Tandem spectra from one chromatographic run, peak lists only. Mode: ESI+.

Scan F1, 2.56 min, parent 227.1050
Ion m/z	Height
138.0612	137
149.0309	215
149.1348	199
162.0662	210
183.0830	232
189.0486	178
196.0841	175
207.0569	404
209.2032	178
227.1053	999

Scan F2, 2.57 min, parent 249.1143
Ion m/z	Height
107.0489	220
131.0786	168
131.0919	121
150.0331	142
189.0991	136
213.1127	161
221.1296	146
231.1015	161
247.0891	159
249.1106	999

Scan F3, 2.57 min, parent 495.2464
Ion m/z	Height
191.1067	32
195.1057	35
207.0591	33
231.0981	34
243.1070	32
265.0510	44
407.1877	45
437.2498	52
438.2433	31
495.2433	999

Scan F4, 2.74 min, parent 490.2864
Ion m/z	Height
123.0410	125
133.0883	135
235.1169	195
237.0967	233
253.1304	298
279.1486	161
383.2221	147
429.2304	190
473.2606	965
490.2852	999

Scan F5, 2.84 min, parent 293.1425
Ion m/z	Height
133.0857	390
145.0192	231
166.0889	251
189.0495	725
211.0742	328
233.0660	999
248.1624	251
249.1109	239
271.1296	860
277.0988	332

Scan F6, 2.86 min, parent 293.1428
Ion m/z	Height
133.0829	142
177.1164	134
189.0441	139
207.0529	431
218.0999	188
233.0722	606
251.0882	346
271.1325	176
277.0953	434
293.1420	999

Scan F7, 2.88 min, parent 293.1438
Ion m/z	Height
139.0547	227
173.0978	201
207.0564	137
218.0948	151
227.9437	137
233.0680	246
251.0801	270
271.1267	195
277.0919	297
293.1451	999

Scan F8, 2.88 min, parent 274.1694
Ion m/z	Height
89.0609	160
133.0875	999
155.1000	123
175.0941	125
177.1099	561
209.0648	106
230.0862	117
255.1475	166
257.1352	101
274.1674	153

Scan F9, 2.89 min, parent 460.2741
Ion m/z	Height
89.0623	133
117.0571	219
177.1123	215
178.1183	145
205.1104	240
243.1141	168
261.1556	156
281.1550	143
423.2393	150
460.2736	999

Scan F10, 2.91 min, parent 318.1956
Ion m/z	Height
89.0590	349
133.0848	999
155.0977	99
159.0931	169
177.1134	420
199.1255	155
221.1379	127
273.1112	89
283.1692	160
301.1499	100

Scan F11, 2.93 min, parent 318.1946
Ion m/z	Height
89.0591	933
95.0453	79
111.0773	85
133.0844	999
155.1001	175
177.1136	598
198.0808	83
207.0511	70
221.1309	117
316.1704	78

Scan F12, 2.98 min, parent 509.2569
Ion m/z	Height
121.0776	20
167.0695	25
181.0477	90
213.1544	22
267.1561	349
305.1565	30
343.1073	24
463.2451	23
507.2336	26
509.2556	999

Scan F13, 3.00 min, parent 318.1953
Ion m/z	Height
87.0497	49
89.0592	419
102.0674	57
133.0859	999
134.0928	43
175.0982	80
177.1114	423
178.1145	102
221.1388	148
283.1775	95

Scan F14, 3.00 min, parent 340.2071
Ion m/z	Height
89.0601	382
124.0820	74
133.0849	999
134.0862	72
177.1103	790
199.1262	91
209.0481	61
221.1359	213
265.1678	66
319.1986	73

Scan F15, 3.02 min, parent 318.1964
Ion m/z	Height
87.0415	65
89.0598	537
131.0691	88
133.0854	999
134.0889	62
155.0991	91
177.1116	608
221.1382	198
265.1652	52
283.1747	133

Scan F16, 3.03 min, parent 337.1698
Ion m/z	Height
89.0576	471
103.0369	620
130.0608	360
133.0850	999
166.0889	373
173.0798	481
177.1111	636
179.1297	419
329.1953	343
337.1672	511

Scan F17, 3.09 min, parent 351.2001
Ion m/z	Height
89.0595	999
133.0860	916
166.0905	181
177.1113	604
178.1112	145
188.1059	147
221.1377	157
232.1305	179
239.1501	211
283.1732	292

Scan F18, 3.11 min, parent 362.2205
Ion m/z	Height
89.0597	670
124.0805	87
131.0676	105
133.0858	901
163.0771	100
167.1019	79
175.0947	82
177.1130	999
178.1181	105
221.1357	216

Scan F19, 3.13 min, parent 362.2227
Ion m/z	Height
87.0433	46
89.0590	411
102.0672	70
133.0854	999
134.0893	52
162.0713	38
177.1114	552
221.1380	119
265.1647	60
327.2064	61

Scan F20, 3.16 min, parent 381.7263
Ion m/z	Height
89.0596	381
103.0364	174
104.0438	117
133.0851	999
177.1121	326
178.1148	126
221.1383	111
243.1246	108
287.1500	100
373.2158	137

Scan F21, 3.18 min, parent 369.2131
Ion m/z	Height
103.0397	798
103.0747	662
133.0860	757
177.1095	999
181.1204	350
283.1826	358
351.1748	354
351.1971	460
353.2079	403
367.2052	748

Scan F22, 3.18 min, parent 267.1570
Ion m/z	Height
121.1028	146
209.1139	200
225.1172	132
231.1344	367
249.1074	105
249.1443	227
249.1629	213
251.1701	184
267.1546	999

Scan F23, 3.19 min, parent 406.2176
Ion m/z	Height
89.0592	317
103.0773	88
133.0868	791
166.0930	96
177.1135	529
239.1544	86
349.1813	100
395.7221	96
403.7117	86
406.2229	999

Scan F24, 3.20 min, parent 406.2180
Ion m/z	Height
89.0593	399
133.0844	999
134.0888	90
155.1014	109
177.1133	339
199.1240	172
235.0894	98
235.1187	99
327.1984	118
406.2197	419

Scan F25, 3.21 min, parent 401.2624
Ion m/z	Height
89.0598	714
103.0372	389
133.0854	999
163.0930	155
166.0887	157
177.1109	772
235.1210	188
249.0770	132
309.1972	114
399.1564	119

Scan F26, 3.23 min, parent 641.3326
Ion m/z	Height
125.0610	86
131.0854	120
225.1682	93
245.1536	83
285.1798	111
295.1423	85
299.1685	81
307.1536	85
405.1605	82
641.3369	999

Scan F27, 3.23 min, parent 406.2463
Ion m/z	Height
87.0424	88
89.0592	374
90.0615	158
131.0694	104
133.0857	999
177.1136	439
199.1225	71
221.1380	157
309.1891	74
327.2034	128

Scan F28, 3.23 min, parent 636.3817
Ion m/z	Height
133.0881	379
141.0926	419
166.0885	467
193.0866	447
212.1504	338
279.1204	854
280.1319	338
431.1778	338
634.3869	326
636.3893	999

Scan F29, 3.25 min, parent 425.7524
Ion m/z	Height
89.0611	535
120.0777	100
133.0858	999
134.0857	163
144.0794	99
177.1111	412
221.1366	198
232.1293	235
283.1682	111
417.2400	116

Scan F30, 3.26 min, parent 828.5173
Ion m/z	Height
89.0542	81
133.0848	120
161.1015	78
177.1119	151
195.1152	122
221.1383	120
236.1385	88
811.4739	89
825.4586	96
828.5083	999

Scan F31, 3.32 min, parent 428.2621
Ion m/z	Height
89.0602	302
103.0754	159
133.0875	999
149.0611	153
177.1165	446
178.0415	132
219.1076	168
221.1349	272
327.2037	151
397.2477	140

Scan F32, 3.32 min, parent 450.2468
Ion m/z	Height
87.0420	67
89.0580	220
133.0861	999
177.1113	486
178.1191	65
183.1008	73
221.1395	111
243.1485	72
263.1472	72
283.1812	90

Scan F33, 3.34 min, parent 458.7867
Ion m/z	Height
89.0594	762
131.0703	102
133.0869	999
177.1110	708
221.1400	143
239.1487	97
243.1486	94
283.1765	124
353.2198	126
457.2323	170

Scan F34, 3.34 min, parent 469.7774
Ion m/z	Height
89.0612	219
131.0739	130
133.0850	999
177.1120	823
221.1402	356
254.1437	137
276.1496	162
450.7733	139
461.2710	174
467.2649	214

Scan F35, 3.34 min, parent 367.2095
Ion m/z	Height
189.0919	109
251.1252	368
265.1384	159
293.1386	169
309.1701	110
350.1910	106
363.2060	107
365.1367	368
365.1989	639
367.2139	999

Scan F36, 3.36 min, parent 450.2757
Ion m/z	Height
89.0592	693
133.0861	668
164.1045	136
177.1116	999
233.1044	158
241.0857	130
265.1645	130
284.1943	178
371.2263	272
432.2740	140

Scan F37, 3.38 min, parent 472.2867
Ion m/z	Height
89.0599	799
131.0712	101
133.0853	999
134.0907	94
175.0937	70
177.1118	700
219.1224	105
221.1390	295
239.1471	112
265.1683	151

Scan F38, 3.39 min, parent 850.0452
Ion m/z	Height
125.0648	73
209.0859	83
227.9302	66
319.9360	100
543.9594	64
563.9695	79
675.9734	129
808.0059	999
809.0135	320
850.0568	298

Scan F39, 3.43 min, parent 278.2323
Ion m/z	Height
88.0774	60
124.9928	50
176.1074	45
186.1893	94
211.0767	61
225.0904	79
232.1688	145
237.0923	96
247.1628	61
278.2338	999

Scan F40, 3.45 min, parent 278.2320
Ion m/z	Height
149.0237	59
162.1164	48
186.1875	149
217.1452	46
230.2149	77
232.1741	62
237.1016	55
260.2281	47
262.1406	44
278.2336	999

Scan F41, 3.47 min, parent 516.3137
Ion m/z	Height
89.0587	582
133.0859	999
134.0908	176
177.1119	877
221.1424	239
239.1519	135
283.1779	144
309.1993	117
327.2075	123
516.3076	126

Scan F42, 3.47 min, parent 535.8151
Ion m/z	Height
87.0457	235
89.0592	561
103.0398	181
133.0871	999
177.1109	865
193.0510	184
283.1708	163
353.2132	230
527.3073	169
535.8127	190

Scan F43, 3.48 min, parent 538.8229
Ion m/z	Height
89.0575	407
131.0682	191
133.0857	999
161.1157	106
175.0968	95
177.1121	480
221.1385	267
239.1410	148
283.1752	118
536.3274	125

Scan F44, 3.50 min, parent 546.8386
Ion m/z	Height
89.0590	138
103.0403	104
117.0946	114
133.0848	999
177.1110	543
199.1230	99
221.1383	98
254.1448	93
265.1641	126
545.2908	95

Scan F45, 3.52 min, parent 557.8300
Ion m/z	Height
89.0609	222
103.0415	129
117.0905	125
133.0864	999
177.1130	568
191.0881	161
195.0982	130
221.1404	124
243.1507	114
287.1800	94

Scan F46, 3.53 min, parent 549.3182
Ion m/z	Height
89.0621	999
133.0848	758
177.1119	777
189.1178	468
221.1343	410
230.1575	425
277.0916	512
316.7085	468
337.0990	439
338.1188	743

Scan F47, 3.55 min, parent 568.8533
Ion m/z	Height
89.0571	418
103.0411	174
133.0843	999
177.1106	583
221.1333	332
265.1557	132
283.1775	153
395.2266	119
567.2993	243
567.3515	110

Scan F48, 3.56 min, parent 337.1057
Ion m/z	Height
193.0474	44
205.1241	54
239.1228	45
263.1845	42
279.1557	42
319.1414	41
331.1775	39
331.2108	32
335.1808	93
337.1083	999

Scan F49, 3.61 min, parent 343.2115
Ion m/z	Height
108.0911	251
121.1068	279
123.0825	346
163.0770	999
164.0745	398
171.0655	234
177.0905	423
205.1210	224
221.1127	283
326.2243	468

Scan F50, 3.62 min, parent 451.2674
Ion m/z	Height
102.0920	146
103.0720	163
115.0748	183
133.0852	271
172.1060	151
183.0992	132
350.1841	149
449.2061	242
449.2523	321
451.2669	999

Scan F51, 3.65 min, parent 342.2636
Ion m/z	Height
99.0270	174
143.1055	310
163.0715	664
307.1472	220
309.2021	150
323.1797	152
324.1483	179
324.2206	222
326.2320	417
342.2652	999

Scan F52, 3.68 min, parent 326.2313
Ion m/z	Height
95.0491	238
104.0719	999
119.0843	245
139.1114	245
145.0587	238
187.1554	227
267.2764	346
307.1863	519
309.1383	325
324.2049	260

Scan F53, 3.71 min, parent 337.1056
Ion m/z	Height
119.0827	52
137.0238	40
175.1077	44
201.1118	38
265.1288	40
277.2174	55
319.1820	45
320.1255	50
335.1770	86
337.1008	999

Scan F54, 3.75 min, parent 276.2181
Ion m/z	Height
123.1160	626
129.0510	706
199.1314	999
232.1423	826
237.0366	733
239.1691	506
257.1727	759
258.1919	639
259.2085	666
265.1201	520

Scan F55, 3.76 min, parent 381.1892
Ion m/z	Height
89.0593	154
99.0809	121
125.0616	118
159.1232	116
283.1137	112
321.1725	103
351.1552	101
361.2911	123
379.2155	244
381.1898	999

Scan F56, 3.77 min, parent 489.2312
Ion m/z	Height
87.0408	80
89.0613	350
102.0690	80
133.0887	862
134.0928	88
177.1154	802
199.1273	131
221.1412	184
283.1761	183
489.2365	999

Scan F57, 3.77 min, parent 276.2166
Ion m/z	Height
87.0449	306
114.0578	80
137.1344	91
151.0679	68
171.0928	68
182.0723	76
195.1431	118
217.0791	73
230.0011	63
276.2196	999

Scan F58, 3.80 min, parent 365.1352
Ion m/z	Height
99.0401	765
107.0549	606
133.0922	627
161.1257	733
173.1485	914
175.0364	850
203.1418	999
220.1023	935
333.1812	616
347.1936	829

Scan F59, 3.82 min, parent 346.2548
Ion m/z	Height
93.0654	109
164.0743	199
165.0968	94
175.1431	235
189.1291	100
191.1404	114
275.2077	126
293.2078	493
311.2198	999
312.2265	189

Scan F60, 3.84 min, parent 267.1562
Ion m/z	Height
95.0826	210
142.1712	175
149.1023	175
151.1467	141
165.0583	250
209.1934	182
231.1043	144
247.9825	163
261.1118	153
267.1550	999

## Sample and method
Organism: Homo sapiens
Mass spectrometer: maXis
Preparation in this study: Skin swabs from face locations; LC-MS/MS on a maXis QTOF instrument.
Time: day 1, 8 hours after first use
Treatment: Colgate facial cleanser
Material: facial skin swab
Title: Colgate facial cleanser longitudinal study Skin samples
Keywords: Facial cleanser, skin, temporal
